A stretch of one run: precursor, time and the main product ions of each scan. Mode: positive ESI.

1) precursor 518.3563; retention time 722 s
#mass	Relative intensity
335.2552	100
403.8010	25
311.8522	22
516.4074	22
295.8791	15
169.0702	15
184.0811	15
503.3380	15
106.0684	14
201.9845	14
224.9461	14
233.1566	14
314.0205	14
363.7923	14

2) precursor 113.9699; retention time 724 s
#mass	Relative intensity
89.0009	100
107.0133	100
108.0101	97
90.9495	91
104.9473	73
86.9392	70
90.9656	70
108.0785	30

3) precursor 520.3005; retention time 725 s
#mass	Relative intensity
335.2570	100
261.2198	20
336.2639	13
415.2228	13
335.2814	11
173.0203	11
518.3259	9
184.0781	8
348.2490	7
151.1727	7
260.0529	6
174.1396	5
415.2093	5
451.2969	5

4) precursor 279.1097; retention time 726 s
#mass	Relative intensity
149.0220	100
176.9845	74
153.9529	37
148.9923	35
179.0016	35
219.0539	33
154.0767	31
202.9991	29
121.0285	26
149.0352	25
219.1711	21
194.9984	20
180.9781	18
135.9462	17

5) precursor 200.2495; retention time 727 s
#mass	Relative intensity
116.9710	100
141.9571	98
84.9610	84
133.9760	82
133.9932	79
184.9920	54
190.0122	54
97.1001	52
116.9029	52
148.9524	52
120.9612	51
151.9887	51
115.9613	49
147.9675	49

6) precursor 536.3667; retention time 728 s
#mass	Relative intensity
184.0745	100
518.3260	97
519.3293	26
534.3210	21
185.0726	17
104.1076	16
86.0917	9
261.2150	7
124.9989	7
184.1089	6
185.0898	6
520.3284	6
518.4086	6
536.3734	6

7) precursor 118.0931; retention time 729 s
#mass	Relative intensity
105.0351	100
108.0387	93
102.1032	24
101.0648	17

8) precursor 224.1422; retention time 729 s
#mass	Relative intensity
165.0544	100
91.0544	91
93.0694	91
121.0646	76
79.0545	30
77.0398	16
94.0702	15
132.9703	13
103.0691	11
137.9606	10
80.0529	10
119.0728	9
161.0232	9
157.0004	9

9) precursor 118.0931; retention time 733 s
#mass	Relative intensity
105.0382	100
87.0006	88
107.0196	81
102.0908	74
106.0447	71
98.0088	67
113.9622	45
114.9629	45

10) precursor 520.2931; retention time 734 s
#mass	Relative intensity
335.2552	100
476.3293	51
476.3235	42
243.2069	23
106.0509	21
317.2455	19
336.2581	19
143.0272	17
415.2191	16
262.2298	16
260.0522	14
201.0935	14
118.0826	12
477.3415	12

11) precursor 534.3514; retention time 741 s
#mass	Relative intensity
184.0732	100
518.3220	60
351.2511	37
277.2155	31
518.3428	28
104.1100	25
185.0784	19
519.3178	18
290.8829	14
352.2632	13
358.8282	12
99.0390	11
163.1143	11
485.7925	11

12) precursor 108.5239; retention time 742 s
#mass	Relative intensity
97.0097	100
94.0175	32
87.0049	27
88.0173	26
89.9334	24
84.9524	23
105.0351	21
101.9454	20
88.0446	16
87.9513	10

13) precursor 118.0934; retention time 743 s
#mass	Relative intensity
113.9637	100
97.0322	50
104.0193	47
86.0963	45
114.0439	43
115.9663	34
91.0576	31

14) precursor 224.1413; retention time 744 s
#mass	Relative intensity
165.0551	100
91.0553	63
149.0203	30
121.0670	26
93.0750	25
132.9669	18
120.0562	15
135.0444	12
200.9748	12
135.9710	12
150.0248	12
93.0668	12
167.0353	10
155.9988	10

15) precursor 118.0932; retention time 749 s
#mass	Relative intensity
94.9505	100
103.0505	86
77.9305	76
115.9663	68
105.0367	62
115.0022	32
80.0666	30

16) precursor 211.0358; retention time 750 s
#mass	Relative intensity
193.0133	100
165.0202	26
187.9646	19
125.0049	16
127.0879	16
187.9499	16
90.9028	15
171.9567	14
79.0494	14
134.9955	14
170.9464	14
192.1091	14
150.0980	13
165.0438	13

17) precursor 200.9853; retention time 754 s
#mass	Relative intensity
84.9608	100
132.9744	46
114.9605	46
132.9802	44
159.9693	37
84.9686	30
187.9679	27
102.9687	25
177.9838	23
181.0324	21
113.9654	19
155.9950	19
158.9398	19
84.9355	18

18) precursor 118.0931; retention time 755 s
#mass	Relative intensity
105.0147	100
95.0131	94
105.0367	91
76.9337	88
107.0339	73
110.8944	48
115.9613	48
79.9639	33

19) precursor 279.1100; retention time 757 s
#mass	Relative intensity
149.0223	100
176.9835	91
219.0556	64
194.9933	39
179.0006	37
177.9824	37
128.0620	32
153.9585	30
135.9459	28
171.0351	27
91.0532	25
107.9505	25
219.0698	25
152.0616	23

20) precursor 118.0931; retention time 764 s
#mass	Relative intensity
113.9630	100
97.0126	78
109.9421	54
75.9286	52
93.0463	50
72.9348	46
115.0072	46
115.9630	28
105.0367	24

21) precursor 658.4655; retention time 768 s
#mass	Relative intensity
230.0941	100
186.1090	58
185.0959	54
578.4157	13
187.1030	12
622.4200	12
232.1012	11
127.0317	10
185.1127	9
188.0968	9
617.4718	9
282.2729	8
335.9373	8
408.8116	7

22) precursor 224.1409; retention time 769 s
#mass	Relative intensity
165.0553	100
121.0547	52
93.0706	49
121.0643	46
91.0539	41
119.0471	27
103.0544	18
176.1438	17
120.0795	16
92.0493	12
177.9552	12
94.0404	12
93.0798	12
77.0419	12

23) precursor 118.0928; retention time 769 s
#mass	Relative intensity
114.0406	100
88.9085	65
106.0211	65
113.9638	65
114.9645	61
102.9464	46
71.8835	43
75.0428	26
95.8761	13

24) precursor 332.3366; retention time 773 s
#mass	Relative intensity
296.2930	100
314.3045	36
297.2979	21
286.8797	20
279.2682	19
84.9634	18
273.9025	16
208.8872	15
250.8985	15
278.2801	14
268.9116	13
304.8917	12
236.8823	12
250.9517	12

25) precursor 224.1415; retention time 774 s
#mass	Relative intensity
165.0539	100
91.0528	68
93.0688	54
121.0695	22
165.0846	19
166.0583	15
116.9724	15
177.9568	14
169.0362	13
92.0477	12
121.0605	11
156.9897	10
105.0465	10
133.9747	10

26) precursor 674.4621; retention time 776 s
#mass	Relative intensity
246.0905	100
201.0926	75
202.0985	64
638.4012	56
594.4106	37
612.4252	32
143.0290	29
630.4382	28
576.3901	28
639.4009	26
184.0907	24
202.1116	19
184.0790	19
118.0878	18

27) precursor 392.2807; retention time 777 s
#mass	Relative intensity
276.2718	100
149.0226	84
375.2995	82
347.8854	61
331.8180	58
251.1832	56
369.8596	44
263.9729	36
210.9267	33
337.8961	33
252.1877	31
238.1667	30
344.8198	30
349.8263	28

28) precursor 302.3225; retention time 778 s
#mass	Relative intensity
284.2953	100
285.2940	22
266.2819	20
212.2363	14
233.8976	13
253.9057	12
256.8853	12
91.0554	12
251.9154	11
240.2764	11
254.2827	11
257.9016	10
248.9015	10
231.8910	10

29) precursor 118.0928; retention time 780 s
#mass	Relative intensity
113.9653	100
102.1016	61
105.0414	56
115.9646	50
110.9589	46
105.0320	20
92.1051	19

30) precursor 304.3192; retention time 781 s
#mass	Relative intensity
91.0534	100
212.2380	75
113.0578	37
214.8743	26
284.2878	24
238.8819	22
250.8902	19
177.0010	17
248.8948	17
260.8891	17
174.8990	16
218.8637	16
255.8778	15
213.2348	14

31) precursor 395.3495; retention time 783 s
#mass	Relative intensity
174.9883	100
351.8259	92
349.8920	89
133.9694	77
395.3528	77
377.3117	75
333.2975	69
225.1597	67
291.9818	64
242.9414	62
157.9744	61
321.8241	59
330.8307	59
251.9179	57

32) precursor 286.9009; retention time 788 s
#mass	Relative intensity
233.9012	100
238.8749	74
253.9067	63
235.8924	57
262.8921	47
241.8807	44
148.9598	40
240.8759	40
228.9374	36
258.8822	34
204.9272	33
239.8763	33
251.9131	31
263.9619	31

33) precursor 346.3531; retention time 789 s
#mass	Relative intensity
310.3097	100
328.3219	97
346.3528	30
329.3254	25
292.3016	15
311.3173	11
328.3851	9
298.3091	9
310.3511	9
280.3050	8
293.2878	7
136.0582	5
93.0684	5
311.2999	5

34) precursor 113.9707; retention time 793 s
#mass	Relative intensity
98.0057	100
107.0109	41
99.0055	19
95.9645	18
106.9484	15
92.9488	14
105.9502	11
89.0010	7

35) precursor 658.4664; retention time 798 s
#mass	Relative intensity
246.0902	100
202.1012	64
184.0921	35
201.0922	35
143.0288	16
118.0853	15
596.4171	13
185.0930	12
157.1035	11
614.4334	11
157.0977	10
247.0816	10
597.4321	10
247.0969	9

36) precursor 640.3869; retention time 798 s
#mass	Relative intensity
188.0924	100
337.2731	100
220.0361	58
604.3362	55
230.0956	40
556.2925	31
511.7256	30
557.3231	27
531.6810	25
134.0608	23
478.2909	20
508.8184	20
622.3453	19
504.3517	19

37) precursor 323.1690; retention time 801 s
#mass	Relative intensity
193.0131	100
305.1388	60
165.0182	27
211.0247	16
306.1408	11
137.0244	10
109.0278	9
194.0178	7
81.0339	6
166.0219	3
307.1515	2

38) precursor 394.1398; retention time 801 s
#mass	Relative intensity
258.9784	100
211.1445	86
195.1158	75
194.9617	71
183.1219	70
330.9103	69
297.2436	64
330.8236	64
210.9444	62
258.9727	62
125.1318	61
377.3141	61
258.9825	58
247.0242	48

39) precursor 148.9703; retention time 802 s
#mass	Relative intensity
105.0331	100
106.9064	45
123.9638	25
142.9898	21
95.0489	19
121.0285	19
132.0996	10
70.9869	10
119.1430	10
118.9476	7

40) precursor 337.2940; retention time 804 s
#mass	Relative intensity
323.1526	100
288.8763	40
193.0323	36
305.1406	34
178.0051	31
166.9966	29
137.0272	27
162.1363	27
235.8995	26
314.9626	26
150.9695	25
193.0141	25
219.8712	25
150.9845	24

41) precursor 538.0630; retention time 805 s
#mass	Relative intensity
184.0740	100
240.9693	36
506.3232	27
532.0767	25
495.1351	25
313.2696	19
253.0320	18
439.7297	17
210.8986	16
312.2814	16
183.1125	16
204.8754	16
301.9027	16
399.7654	16

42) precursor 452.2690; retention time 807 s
#mass	Relative intensity
184.0733	100
184.0935	14
239.1563	10
448.1480	8
91.0555	7
184.1107	7
404.7423	7
402.7447	7
317.8272	7
215.1122	6
252.8932	6
205.9988	6
423.1420	6
147.1159	5

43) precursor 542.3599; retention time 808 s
#mass	Relative intensity
483.2572	100
405.8048	74
483.9230	73
355.7607	71
496.7645	68
203.1677	58
540.7859	56
110.9589	55
265.9676	55
350.8292	55
398.0533	55
438.2639	55
184.9857	53
188.0443	53

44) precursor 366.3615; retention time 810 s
#mass	Relative intensity
307.2633	100
308.2672	16
308.2930	11
307.3051	11
307.2837	11
332.8089	6
81.0688	6
152.0580	5
249.9102	4
99.0451	4
247.2456	4
306.9212	4
187.1532	4
93.0729	4

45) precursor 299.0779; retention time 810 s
#mass	Relative intensity
251.9069	100
233.9016	91
238.9169	73
235.8925	56
224.8860	55
225.8983	49
227.0256	47
253.8957	47
224.0258	45
229.0162	44
266.9940	41
220.8825	39
226.8927	39
133.9818	36

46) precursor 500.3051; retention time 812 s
#mass	Relative intensity
457.2303	100
184.0743	64
120.9696	42
83.0848	34
457.3137	33
439.2284	31
430.7437	31
349.7119	28
441.6997	28
455.1785	28
460.1608	28
211.8801	27
271.2034	26
342.8467	25

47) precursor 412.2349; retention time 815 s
#mass	Relative intensity
184.0763	100
104.1076	54
296.9044	12
184.1165	10
331.8742	10
395.2096	9
124.9963	9
307.8215	9
301.8149	8
309.8029	8
225.9897	8
105.1120	8
369.0317	8
132.9684	7

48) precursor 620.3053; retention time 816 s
#mass	Relative intensity
268.0013	100
576.2701	72
576.2567	65
584.2339	64
283.9981	54
574.2634	52
184.0757	50
584.2536	45
322.0151	43
577.2528	43
377.1422	39
181.0481	35
102.0881	32
262.9407	32

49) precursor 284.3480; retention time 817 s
#mass	Relative intensity
261.8910	100
251.9124	75
279.9047	71
233.8962	63
228.8951	48
220.9110	39
238.8830	35
116.9733	33
92.9457	29
254.8932	29
256.8891	29
148.9606	25
244.9568	22
115.9597	22

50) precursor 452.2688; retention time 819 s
#mass	Relative intensity
313.2777	100
184.0738	55
314.2783	25
86.0943	20
306.8087	17
388.7924	15
347.4055	15
199.1685	14
386.8794	14
360.2442	13
405.8087	12
408.8116	12
215.9708	12
221.8778	12

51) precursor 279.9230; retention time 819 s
#mass	Relative intensity
149.0233	100
183.0367	22
219.0538	17
171.0396	16
77.0358	13
173.0505	13
234.8802	12
219.0829	12
201.0481	12
180.0143	9
240.8866	9
252.9054	9
219.0661	8
246.8871	8

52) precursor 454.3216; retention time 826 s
#mass	Relative intensity
313.2727	100
314.2775	18
282.2820	11
393.2343	8
216.0608	5
315.2823	5
282.3027	4
436.2873	3
394.2435	3
95.0831	3
184.0739	3
313.3329	3
437.2723	3
198.0551	2

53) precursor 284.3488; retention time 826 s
#mass	Relative intensity
251.9096	100
261.8929	95
279.9059	79
233.8996	69
256.8875	51
263.8901	40
238.8773	38
210.8819	33
228.8990	30
259.8896	25
253.8980	24
116.9716	22
235.8838	22
252.9065	19

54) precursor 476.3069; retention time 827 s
#mass	Relative intensity
433.2392	100
313.2766	45
434.2440	38
411.7464	29
246.9082	28
433.2183	27
314.8268	25
409.7577	24
434.2276	24
437.8130	24
209.1527	23
474.2752	23
315.8108	22
133.0832	21

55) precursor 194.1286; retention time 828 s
#mass	Relative intensity
135.0453	100
133.0670	32
105.0710	27
107.0478	22
136.0498	15
192.1431	14
108.0538	9
135.0809	7
168.0090	7
103.0660	6
118.0394	6
106.0794	6
165.0163	6
89.0429	5

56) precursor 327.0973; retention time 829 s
#mass	Relative intensity
261.8935	100
228.8977	77
233.0404	55
279.9035	48
152.0596	43
256.8865	33
115.9641	24
263.8869	22
265.8814	22
264.8889	21
283.8866	21
263.9136	20
116.9757	20
261.9195	20

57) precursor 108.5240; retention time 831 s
#mass	Relative intensity
97.0105	100
104.0209	63
106.0243	57
98.9583	47
101.9424	42
102.9573	28
92.9503	27

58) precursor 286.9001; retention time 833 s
#mass	Relative intensity
285.3316	100
281.8993	70
233.8963	69
228.8952	68
253.9036	67
279.9025	57
240.8739	52
258.8858	52
261.8927	49
230.8864	47
284.3287	46
116.9756	42
283.9007	37
117.9630	35

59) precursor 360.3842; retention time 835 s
#mass	Relative intensity
91.0525	100
360.3822	98
116.9695	82
334.8229	81
268.2977	57
338.9349	57
279.9143	47
335.2419	43
178.0664	41
249.8981	41
320.9322	41
133.9748	40
177.9888	39
336.9229	39

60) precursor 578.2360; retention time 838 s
#mass	Relative intensity
473.1601	100
474.1637	27
475.1552	25
228.9419	15
475.1719	14
476.1607	8
307.9992	6
184.0758	5
489.1545	5
295.9781	5
153.0196	4
292.1768	4
424.2018	4
474.1931	4
